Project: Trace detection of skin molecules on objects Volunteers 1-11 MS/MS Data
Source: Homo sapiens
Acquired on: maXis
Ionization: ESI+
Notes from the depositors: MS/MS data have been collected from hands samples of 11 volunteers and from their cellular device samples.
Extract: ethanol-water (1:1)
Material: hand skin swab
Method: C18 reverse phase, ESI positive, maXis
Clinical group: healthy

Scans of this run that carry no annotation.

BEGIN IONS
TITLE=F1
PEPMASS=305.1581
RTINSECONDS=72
87.0990 36
89.0570 28
132.0959 30
145.0584 38
174.1285 36
174.1469 20
200.9193 38
227.0686 34
227.8725 26
235.0495 35
236.1302 39
238.0841 31
246.8824 24
255.9645 42
261.1452 37
263.9004 32
283.0226 30
285.2890 26
289.3344 22
303.1286 54
303.2533 27
305.1572 100
END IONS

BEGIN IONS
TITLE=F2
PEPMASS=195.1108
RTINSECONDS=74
82.0297 26
132.9867 17
134.9411 21
135.0549 76
136.0740 100
142.0228 20
143.1247 20
154.0795 18
172.9757 12
176.9777 24
195.1082 21
END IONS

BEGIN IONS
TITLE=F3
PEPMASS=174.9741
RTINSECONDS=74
93.9382 25
110.0028 36
114.0890 29
115.1088 34
136.0796 40
138.0407 31
153.0538 32
156.9773 39
156.9863 44
158.0027 34
158.9583 11
174.9714 100
END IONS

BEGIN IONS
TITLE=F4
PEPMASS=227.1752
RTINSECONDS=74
84.0432 23
109.0973 29
114.0926 81
115.0917 27
118.0875 24
134.0761 20
140.9558 21
143.1056 18
163.9361 32
167.9177 21
174.0210 32
178.0238 39
184.9694 31
185.0064 18
185.9762 22
186.9647 18
207.9831 21
209.1623 22
211.1184 34
216.9786 33
221.0521 22
227.1715 100
END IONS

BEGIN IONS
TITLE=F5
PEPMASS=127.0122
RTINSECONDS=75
84.9647 74
105.0392 55
115.0256 49
116.0025 74
124.0538 100
END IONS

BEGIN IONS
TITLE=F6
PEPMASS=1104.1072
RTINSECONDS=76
180.0970 20
183.0154 13
183.0989 100
185.0733 16
555.9116 13
564.0632 13
646.1495 18
662.0193 11
678.6825 13
680.9849 18
690.7982 12
714.8406 14
716.8307 13
726.0778 21
728.4861 13
817.7425 13
825.9471 18
943.2612 10
962.7302 15
965.7625 20
983.3832 17
1022.9091 16
END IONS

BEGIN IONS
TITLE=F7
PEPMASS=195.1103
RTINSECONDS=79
98.0614 46
101.9496 20
109.9548 24
123.0467 19
135.0543 27
135.8598 8
136.0707 100
140.0316 22
140.9487 21
158.9708 26
167.0708 21
177.8115 6
188.9770 22
END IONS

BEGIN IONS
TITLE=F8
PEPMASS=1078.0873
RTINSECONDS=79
94.0077 15
122.1242 14
130.1149 11
139.8883 11
144.0781 12
154.0947 20
157.0835 100
158.0870 12
181.0807 12
183.1070 15
269.0987 14
440.1655 12
570.6959 9
586.4876 15
643.1000 10
667.8510 10
746.7219 17
829.9709 9
897.7552 10
902.6006 10
942.8404 11
1057.7094 11
END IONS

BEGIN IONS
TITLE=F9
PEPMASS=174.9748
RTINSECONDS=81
111.0442 18
115.0897 29
116.9750 23
125.0004 24
129.9833 23
131.0330 10
133.0120 33
156.9649 32
157.9970 32
174.9709 100
END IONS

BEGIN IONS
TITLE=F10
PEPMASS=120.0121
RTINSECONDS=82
78.5195 48
97.9906 30
120.0146 100
END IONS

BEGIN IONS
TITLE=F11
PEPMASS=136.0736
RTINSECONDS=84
95.0403 6
106.0425 2
115.0471 10
129.0441 12
133.9832 9
136.0725 100
END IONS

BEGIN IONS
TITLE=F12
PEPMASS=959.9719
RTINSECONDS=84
276.8438 9
561.9214 17
606.0250 20
607.1810 11
619.8414 12
697.8635 9
702.8743 17
715.4318 17
738.9058 14
833.0970 9
837.8224 16
857.7022 14
896.4809 10
899.8068 12
902.0037 12
913.1842 9
940.9853 14
945.9703 13
946.2517 11
946.4474 10
957.4069 9
959.9655 100
END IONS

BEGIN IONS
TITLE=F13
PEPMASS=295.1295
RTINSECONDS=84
78.9289 5
92.8946 30
120.0779 45
122.0759 32
136.0803 48
145.0514 33
166.0913 45
181.0701 26
183.1012 41
184.1123 33
212.8967 21
239.2459 44
252.9794 27
256.2195 27
275.9675 38
278.0993 36
278.8926 38
283.0364 44
295.1317 100
END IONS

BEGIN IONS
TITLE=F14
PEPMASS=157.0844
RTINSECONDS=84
103.9415 37
106.9950 37
115.9598 43
124.9760 50
125.0049 40
133.9779 53
139.0803 33
142.9845 100
145.9895 43
154.0990 30
155.0634 53
157.0819 88
END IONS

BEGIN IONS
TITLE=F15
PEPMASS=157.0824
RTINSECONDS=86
88.9670 31
93.0691 30
106.9898 35
115.9534 36
115.9705 41
121.0671 30
125.0026 39
128.9559 22
133.9780 100
134.9805 31
139.0709 20
142.9859 47
143.8300 22
145.9895 37
147.0319 33
157.0835 77
END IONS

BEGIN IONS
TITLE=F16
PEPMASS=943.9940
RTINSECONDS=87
182.0857 10
272.0660 7
418.3444 15
518.9896 16
571.0381 8
623.9478 4
642.7621 7
656.8461 7
657.4273 5
657.9629 6
659.8263 8
741.9252 14
753.3617 12
765.0231 12
784.0915 11
814.7883 7
816.4298 3
824.8336 10
825.6906 9
902.0032 13
929.0225 4
943.9968 100
END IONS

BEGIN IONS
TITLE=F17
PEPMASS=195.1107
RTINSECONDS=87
97.9926 28
98.9913 23
117.0890 32
135.0683 27
136.0735 100
137.0764 29
139.1178 15
149.0937 27
154.0890 23
154.9716 20
172.9392 27
175.1090 36
177.9894 20
END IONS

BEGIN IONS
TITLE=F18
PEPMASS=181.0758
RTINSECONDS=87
84.9500 12
88.9351 47
97.9683 100
102.0140 50
124.0486 58
125.0515 10
130.0695 32
132.0458 39
133.0304 36
136.9982 62
137.1030 34
141.9587 41
142.0631 96
145.0394 28
145.0873 49
152.9973 49
158.0820 53
159.9530 49
159.9767 46
160.8875 41
165.0923 53
END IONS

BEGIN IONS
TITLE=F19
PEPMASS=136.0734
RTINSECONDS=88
78.1006 10
91.0576 8
107.0525 8
113.0526 11
114.8657 16
115.0470 13
115.9640 12
125.9963 10
136.0728 100
END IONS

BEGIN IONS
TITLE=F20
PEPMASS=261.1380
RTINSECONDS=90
116.0990 87
132.0984 85
147.1115 49
171.0508 89
185.9438 11
192.0022 69
193.0012 75
198.1142 76
200.9251 36
200.9843 62
218.9284 78
235.0620 100
242.9423 76
244.9366 71
245.0798 73
254.9508 65
END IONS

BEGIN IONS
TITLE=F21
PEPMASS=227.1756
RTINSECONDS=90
114.0901 100
116.0690 18
126.9559 52
128.9446 38
136.0896 56
139.0381 54
140.9937 44
142.9892 41
145.9270 29
163.9367 17
166.9528 52
183.1137 80
184.9714 30
184.9904 27
186.9540 35
196.0079 28
198.9538 61
203.0338 40
204.9711 32
209.8778 19
221.0405 40
227.1757 83
END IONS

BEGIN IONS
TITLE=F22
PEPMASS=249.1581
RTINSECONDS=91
135.0572 48
136.0714 100
137.0780 29
154.0805 35
176.9668 11
189.0703 17
196.0553 19
196.9781 18
225.1399 22
226.9730 17
231.2447 21
233.0690 11
242.8277 12
243.3083 18
246.9359 9
249.1603 80
END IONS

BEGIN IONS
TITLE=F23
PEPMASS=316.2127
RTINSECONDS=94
102.0922 27
123.1151 30
128.0697 26
186.9321 41
194.9094 30
198.0428 16
198.9563 23
249.1596 33
259.1372 19
263.0837 38
263.8972 23
294.2265 36
298.1559 22
316.2091 100
END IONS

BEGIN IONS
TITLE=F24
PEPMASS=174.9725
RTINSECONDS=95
128.1035 44
129.1230 9
134.9434 32
136.0673 82
144.1449 27
147.0511 39
151.0428 55
156.1176 27
156.9615 100
158.0027 82
158.9709 11
160.9985 53
164.0614 35
174.9756 39
END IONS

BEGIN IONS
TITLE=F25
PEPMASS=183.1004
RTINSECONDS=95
97.9670 18
113.9595 18
125.0648 28
125.9851 35
132.0389 21
133.9791 33
140.9984 24
141.9162 16
141.9565 68
143.9534 31
159.9679 23
163.9621 24
170.9727 14
171.0689 28
176.9772 29
179.0098 29
183.1003 100
END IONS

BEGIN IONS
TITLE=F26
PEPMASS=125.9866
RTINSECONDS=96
84.9575 100
98.9754 74
106.0280 83
115.0302 59
116.8931 23
117.0415 58
118.0031 54
124.0459 71
END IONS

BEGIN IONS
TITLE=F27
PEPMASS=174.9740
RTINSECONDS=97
106.9907 28
114.0995 48
115.0362 31
128.9490 19
156.9629 34
158.0043 23
174.9731 100
END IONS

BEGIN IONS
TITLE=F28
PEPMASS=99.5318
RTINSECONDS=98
79.0171 40
87.9400 8
88.0222 100
97.0336 33
END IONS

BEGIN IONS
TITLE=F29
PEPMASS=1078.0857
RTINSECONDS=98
83.9794 16
124.0149 18
144.0828 20
153.0562 15
154.0914 20
157.0841 100
158.1019 18
159.0561 17
161.1098 14
249.1690 18
251.1130 17
341.0073 19
584.7402 16
727.0214 13
832.7632 14
837.9424 12
881.3650 11
882.4754 13
918.0458 15
943.9764 31
946.8074 11
1023.4691 19
END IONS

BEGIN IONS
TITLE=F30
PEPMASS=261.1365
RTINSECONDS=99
82.0315 16
95.0810 18
99.9474 15
113.0610 16
130.0468 13
131.0512 7
132.1021 20
147.1572 14
161.1626 8
182.1581 23
198.1101 14
200.0323 15
206.1115 21
215.0610 9
219.0548 14
223.0764 22
229.0631 15
238.0167 12
243.1189 15
244.9364 18
246.0458 20
261.1335 100
END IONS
